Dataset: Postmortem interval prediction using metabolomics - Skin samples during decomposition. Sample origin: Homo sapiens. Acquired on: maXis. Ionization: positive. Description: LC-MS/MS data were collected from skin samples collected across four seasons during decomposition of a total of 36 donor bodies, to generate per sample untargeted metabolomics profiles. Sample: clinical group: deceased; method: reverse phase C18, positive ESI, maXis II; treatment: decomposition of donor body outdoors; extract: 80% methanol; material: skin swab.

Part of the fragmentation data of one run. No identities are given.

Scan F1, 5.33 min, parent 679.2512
S (> 20 %): 337.1086 365.1384 | M (5–20 %): 335.2193 338.1038 365.2056 365.2311 366.1372 367.1350 367.2131 677.3738 | W (≤ 5 %): 243.1031 318.2885 337.2224 339.1110 363.1112 365.0210 365.0561 366.0771

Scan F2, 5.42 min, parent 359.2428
S (> 20 %): 201.1467 217.1423 257.2142 340.3043 343.2434 | M (5–20 %): 97.0949 125.0871 149.0947 159.1240 167.1040 203.1375 244.1749 280.2313 316.2187 341.2136 342.2652 357.2061 357.2412

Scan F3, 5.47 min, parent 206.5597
S (> 20 %): 105.0361 160.9878 197.0070 | M (5–20 %): 194.9654 195.0078 197.9701 198.0095

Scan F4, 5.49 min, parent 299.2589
S (> 20 %): 93.0691 111.1184 119.0881 121.1039 127.1159 134.0683 141.1280 151.1156 153.1580 163.0799 167.1462 207.1749 246.2266 263.2245 265.1319 279.2177 279.2572 281.2450

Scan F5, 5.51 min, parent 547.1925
S (> 20 %): 337.1037 338.1126 | M (5–20 %): 233.0809 339.1067 545.3190 | W (≤ 5 %): 339.2043 527.3774 545.2691

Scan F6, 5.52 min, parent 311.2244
S (> 20 %): 149.0608 293.2024 294.2152 295.2362 | M (5–20 %): 91.0601 111.1097 125.0941 141.0942 141.1316 164.1137 184.0188 197.0202 197.1172 200.0299 291.0957 292.1791 293.1654 309.1966

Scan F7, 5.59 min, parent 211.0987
S (> 20 %): 105.0359 149.0606 150.0546 | M (5–20 %): 83.0896 91.0562 95.0512 95.0901 99.0484 101.9852 105.0759 113.0639 123.0470 131.0856 149.0172 158.9902 175.1140 192.1451 193.1611

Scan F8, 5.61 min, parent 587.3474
S (> 20 %): 189.1181 227.1272 333.1978 337.1047 381.2268 397.2170 399.2382 400.2495 401.2245 402.2346 415.2420 569.3273 | M (5–20 %): 127.1162 255.1982 289.1715 323.1928 327.2222 367.1526

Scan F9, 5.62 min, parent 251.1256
S (> 20 %): 251.1270 | M (5–20 %): 127.1184 169.1175 179.1435 191.0740 235.2036 | W (≤ 5 %): 166.0898 233.1641 236.9553 243.0432

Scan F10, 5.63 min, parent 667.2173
S (> 20 %): 337.1079 665.3621 | M (5–20 %): 233.0659 235.0576 338.0714 338.1084 351.0991 351.2081 353.0884 353.1785 353.2340 355.2825 366.1494 371.2029 379.3307 665.2448 665.3239 665.4493

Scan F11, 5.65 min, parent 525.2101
S (> 20 %): 115.0748 157.0830 169.1210 191.1468 211.1182 261.1107 289.1787 295.1673 305.1004 364.2273 403.1292 403.1673 473.3670 507.2260 510.3352 523.1772 523.2740 523.3301

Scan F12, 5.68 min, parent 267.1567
S (> 20 %): 251.2018 267.1547 | M (5–20 %): 97.1008 155.1128 183.0945 196.1398 199.1799 202.1293 233.1976 244.0550 249.1307 250.1156 251.1750 265.1992 265.2448 | W (≤ 5 %): 231.1727 250.1552
